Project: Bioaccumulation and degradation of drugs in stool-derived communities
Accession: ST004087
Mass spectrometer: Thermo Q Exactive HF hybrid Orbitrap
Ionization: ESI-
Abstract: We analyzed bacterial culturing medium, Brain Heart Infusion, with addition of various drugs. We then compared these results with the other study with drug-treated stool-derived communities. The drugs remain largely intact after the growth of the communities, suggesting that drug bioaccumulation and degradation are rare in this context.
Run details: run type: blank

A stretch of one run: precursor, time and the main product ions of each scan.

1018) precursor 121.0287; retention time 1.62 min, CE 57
50.3999/18%
58.0574/18%
66.3473/20%
87.7131/21%
90.4086/24%
121.0282/100%

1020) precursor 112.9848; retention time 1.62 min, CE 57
68.9948/100%
112.9847/3%

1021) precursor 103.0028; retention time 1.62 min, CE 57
50.7366/79%
51.9827/100%
76.3536/89%
97.8196/99%

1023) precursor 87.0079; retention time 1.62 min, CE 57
57.4870/100%
59.4348/86%
70.6311/89%
85.3890/87%

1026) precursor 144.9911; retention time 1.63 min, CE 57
54.4913/56%
62.3747/59%
64.1534/60%
67.0092/58%
100.5894/61%
115.9203/100%

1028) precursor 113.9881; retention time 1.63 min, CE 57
51.4612/23%
64.5919/25%
68.9947/63%
69.9981/100%
74.5265/23%
76.2306/22%
94.3946/23%

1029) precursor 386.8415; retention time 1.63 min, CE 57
83.9992/53%
147.1146/53%
150.9151/57%
224.8627/100%

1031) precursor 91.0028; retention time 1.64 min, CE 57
59.7505/85%
74.0967/88%
76.5390/86%
77.3415/100%
78.5843/84%

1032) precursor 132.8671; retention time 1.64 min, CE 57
61.1444/9%
98.1410/9%
132.8671/100%

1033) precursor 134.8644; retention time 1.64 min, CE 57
61.6263/7%
63.3371/6%
72.4595/6%
80.4836/6%
114.1111/7%
120.8448/7%
134.8646/100%

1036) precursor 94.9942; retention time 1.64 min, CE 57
54.7014/16%
76.9690/34%
78.1377/17%
94.9938/100%

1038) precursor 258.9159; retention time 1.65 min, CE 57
68.9945/100%
87.9234/41%
89.0465/30%
112.9849/49%

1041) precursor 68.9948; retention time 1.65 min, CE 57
52.5887/2%
56.8234/2%
68.9948/100%

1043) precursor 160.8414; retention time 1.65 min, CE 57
103.4686/3%
107.2305/3%
116.9279/4%
160.8416/100%

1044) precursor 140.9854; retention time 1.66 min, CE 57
50.8582/95%
78.1567/85%
118.4508/94%
121.6277/100%

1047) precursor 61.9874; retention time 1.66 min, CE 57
61.9874/100%

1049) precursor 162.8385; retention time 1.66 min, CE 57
63.3311/3%
77.4024/3%
81.6710/3%
88.7901/3%
103.3117/3%
118.9911/5%
127.9464/3%
162.8385/100%

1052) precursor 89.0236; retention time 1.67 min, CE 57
82.4420/27%
89.0234/100%

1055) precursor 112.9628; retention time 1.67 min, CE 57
68.9948/100%

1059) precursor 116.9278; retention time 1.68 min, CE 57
64.9149/8%
82.9642/8%
99.9251/67%
116.9276/100%

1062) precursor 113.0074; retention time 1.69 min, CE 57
68.9949/100%

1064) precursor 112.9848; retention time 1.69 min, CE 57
68.9949/100%
112.9849/3%

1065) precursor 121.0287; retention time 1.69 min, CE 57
56.0212/14%
90.9683/15%
107.8632/16%
121.0289/100%

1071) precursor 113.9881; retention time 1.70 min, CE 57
54.6850/24%
57.3286/22%
65.6962/27%
68.9946/91%
69.9981/100%
71.6256/26%
75.8112/26%

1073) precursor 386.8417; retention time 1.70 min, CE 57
57.9020/63%
70.2711/61%
72.1698/77%
120.1822/76%
148.5391/64%
206.7512/100%
256.4929/84%
302.5575/68%
365.6143/69%

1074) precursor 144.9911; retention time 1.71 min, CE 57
84.3725/76%
93.5978/69%
115.9205/100%
128.2167/61%
133.7514/64%

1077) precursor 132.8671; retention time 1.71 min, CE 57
62.7985/7%
71.6337/7%
74.3397/7%
79.2249/7%
90.9841/6%
94.5653/6%
96.4728/6%
109.2795/7%
120.3461/6%
132.8672/100%

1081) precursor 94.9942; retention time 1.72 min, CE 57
59.9389/13%
76.9690/35%
83.1142/12%
94.9941/100%

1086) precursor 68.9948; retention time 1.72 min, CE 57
52.1797/3%
55.1491/3%
55.6258/3%
66.9690/3%
68.9949/100%

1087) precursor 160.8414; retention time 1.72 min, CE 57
82.0513/3%
91.0964/4%
92.8650/4%
101.0662/4%
116.9274/5%
160.8418/100%
